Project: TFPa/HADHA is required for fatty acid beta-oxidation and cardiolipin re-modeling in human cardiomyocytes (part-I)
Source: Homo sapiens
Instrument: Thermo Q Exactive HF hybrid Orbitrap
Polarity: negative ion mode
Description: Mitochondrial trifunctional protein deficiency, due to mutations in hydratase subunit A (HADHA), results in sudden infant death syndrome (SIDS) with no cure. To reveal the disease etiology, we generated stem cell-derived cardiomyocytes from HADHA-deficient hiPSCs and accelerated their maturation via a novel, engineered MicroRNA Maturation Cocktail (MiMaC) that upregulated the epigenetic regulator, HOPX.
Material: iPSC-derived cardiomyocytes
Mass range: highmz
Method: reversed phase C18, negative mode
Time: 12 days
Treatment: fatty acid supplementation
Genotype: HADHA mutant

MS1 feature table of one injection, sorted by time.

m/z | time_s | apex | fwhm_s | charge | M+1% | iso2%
1257.122 | 21 | 4.1e5 | 1 | 1 | 43 | 13
1279.104 | 21 | 2.3e5 | 1 | 1 | 40 | 12
1213.159 | 21 | 8.2e5 | 1 | 1 | 41 | 15
1235.141 | 21 | 6.4e5 | 1 | 1 | 42 | 14
1307.568 | 147 | 2.2e5 | 2 | 1 | 76 | 62
1588.014 | 215 | 2.7e5 | 2 | 1 | 101 | 53
1609.996 | 215 | 2.2e5 | 2 | 1 | 94 | 88
1225.664 | 221 | 3.5e5 | 2 | 1 | 67 | 56
1249.708 | 221 | 9.3e5 | 2 | 1 | 67 | 27
1255.692 | 225 | 2.6e5 | 4 | 1 | 75 | -
1233.710 | 226 | 3.3e6 | 3 | 1 | 68 | 25
1210.670 | 226 | 5.3e5 | 4 | 1 | 89 | 47
1768.532 | 226 | 3.6e5 | 3 | 2 | 109 | -
1315.713 | 226 | 3.6e5 | 4 | - | - | -
1236.685 | 226 | 3.3e5 | 4 | 1 | 81 | 36
1664.044 | 226 | 2.9e5 | 2 | 1 | 103 | -
1249.679 | 226 | 2.3e5 | 4 | 1 | 66 | 20
1301.697 | 226 | 2.1e5 | 4 | - | - | -
1640.044 | 226 | 1.3e6 | 2 | 1 | 99 | 59
1739.053 | 226 | 1.2e6 | 3 | 2 | 190 | -
1616.044 | 226 | 1.1e6 | 2 | 1 | 96 | 54
1728.062 | 226 | 8.6e5 | 2 | 2 | 189 | -
1219.694 | 226 | 8.4e5 | 3 | 1 | 66 | 26
1750.044 | 226 | 3.9e5 | 3 | 2 | 164 | -
1972.229 | 226 | 3.1e5 | 3 | 1 | 107 | 72
1590.028 | 227 | 5.4e5 | 2 | 1 | 96 | 73
1566.028 | 227 | 2.3e5 | 2 | 1 | 80 | 38
1209.668 | 227 | 7.6e5 | 4 | - | - | -
1666.058 | 227 | 3.3e5 | 2 | 1 | 97 | 52
1316.717 | 227 | 2.6e5 | 4 | - | - | -
1542.028 | 231 | 5.7e5 | 2 | 1 | 90 | 47
1592.045 | 231 | 1.5e6 | 2 | 1 | 98 | 51
1642.057 | 231 | 2.3e5 | 2 | 1 | 82 | 53
1614.026 | 232 | 5.1e5 | 2 | 1 | 99 | 67
1618.057 | 232 | 3.9e5 | 2 | 1 | 92 | 50
1595.061 | 234 | 4.0e5 | 2 | 1 | 51 | 21
1543.032 | 234 | 2.4e5 | 2 | - | - | -
1566.025 | 234 | 8.2e5 | 2 | 1 | 90 | -
1544.044 | 234 | 3.8e6 | 2 | 1 | 92 | 45
1568.041 | 234 | 1.6e6 | 2 | 1 | 85 | 48
1590.023 | 234 | 3.0e5 | 3 | 1 | 92 | -
1580.029 | 234 | 2.5e5 | 2 | 1 | 86 | 44
1652.026 | 237 | 2.4e5 | 3 | 1 | 95 | -
1654.043 | 237 | 9.4e5 | 2 | 1 | 91 | -
1544.043 | 237 | 5.3e5 | 2 | 1 | 89 | 48
1570.054 | 237 | 3.2e5 | 2 | 1 | 59 | 29
1594.057 | 237 | 2.9e5 | 2 | 1 | 93 | -
1619.062 | 237 | 2.5e5 | 2 | - | - | -
1767.062 | 237 | 2.4e5 | 2 | - | - | -
1820.026 | 237 | 2.1e5 | 2 | 1 | 102 | 67
1716.044 | 238 | 8.6e6 | 2 | 1 | 100 | 54
1630.043 | 238 | 2.6e6 | 2 | 1 | 98 | 54
1738.024 | 238 | 1.4e6 | 2 | 1 | 106 | 62
1666.028 | 238 | 7.2e5 | 2 | 1 | 94 | -
1730.075 | 238 | 4.8e5 | 2 | 1 | 104 | -
1704.059 | 238 | 3.9e5 | 2 | 1 | 99 | -
1714.024 | 239 | 2.0e5 | 3 | 1 | 95 | -
1692.044 | 239 | 1.0e6 | 4 | 1 | 98 | 54
1764.040 | 239 | 5.2e5 | 2 | 1 | 105 | 63
1742.058 | 240 | 3.5e6 | 2 | 1 | 102 | 57
1680.059 | 240 | 7.4e5 | 5 | 1 | 96 | -
1668.044 | 241 | 7.9e5 | 3 | 1 | 66 | 34
1732.085 | 241 | 3.0e5 | 5 | 1 | 85 | 50
1706.074 | 241 | 6.1e6 | 2 | 1 | 104 | 58
1656.058 | 241 | 1.3e6 | 5 | 1 | 98 | 52
1644.072 | 241 | 1.1e6 | 2 | 1 | 101 | 60
1617.021 | 241 | 2.5e5 | 4 | 1 | 105 | -
1768.075 | 242 | 1.9e7 | 2 | 1 | 104 | 59
1682.075 | 242 | 5.6e6 | 2 | 1 | 101 | 53
1719.062 | 242 | 4.3e6 | 3 | 1 | 58 | 20
1620.073 | 242 | 1.7e6 | 2 | 1 | 98 | 55
1790.055 | 242 | 1.2e6 | 3 | 1 | 104 | 60
1596.072 | 242 | 8.6e5 | 2 | 1 | 92 | 52
1633.061 | 242 | 6.3e5 | 3 | 1 | 53 | 24
1604.025 | 242 | 3.0e5 | 2 | 1 | 92 | 84
1794.085 | 243 | 4.0e5 | 3 | 1 | 100 | 57
1558.070 | 243 | 9.3e5 | 2 | 1 | 94 | 49
1695.062 | 243 | 3.0e5 | 3 | 1 | 47 | 15
1643.038 | 243 | 2.9e5 | 3 | - | - | -
1745.078 | 243 | 6.9e5 | 2 | 1 | 52 | 22
1534.071 | 244 | 2.8e5 | 2 | 1 | 93 | 48
1560.088 | 249 | 2.1e5 | 2 | 1 | 89 | -
1524.104 | 249 | 2.3e5 | 2 | 1 | 92 | 49
1660.091 | 253 | 1.2e6 | 2 | 1 | 96 | 56
1261.741 | 253 | 8.3e5 | 3 | 1 | 70 | 27
1572.071 | 253 | 7.3e5 | 2 | 1 | 85 | 41
1546.059 | 253 | 6.6e5 | 2 | 1 | 96 | -
1954.275 | 253 | 5.0e5 | 2 | 1 | 110 | 67
1522.059 | 253 | 3.0e5 | 2 | 1 | 84 | 41
1682.073 | 253 | 2.4e5 | 3 | 1 | 96 | -
1646.091 | 253 | 2.3e5 | 3 | 1 | 78 | 44
1501.048 | 253 | 2.1e5 | 3 | 1 | 90 | 47
1247.724 | 253 | 2.1e5 | 3 | 1 | 67 | 28
1548.075 | 253 | 9.5e6 | 2 | 1 | 91 | 46
1570.055 | 253 | 4.3e5 | 2 | 1 | 97 | -
1598.089 | 253 | 4.1e5 | 3 | 1 | 93 | 50
1976.257 | 253 | 2.2e5 | 3 | 1 | 125 | 81
1644.097 | 253 | 2.9e5 | 2 | - | - | -
1645.101 | 254 | 2.9e5 | 2 | - | - | -
1634.076 | 254 | 2.1e5 | 4 | 1 | 87 | 51
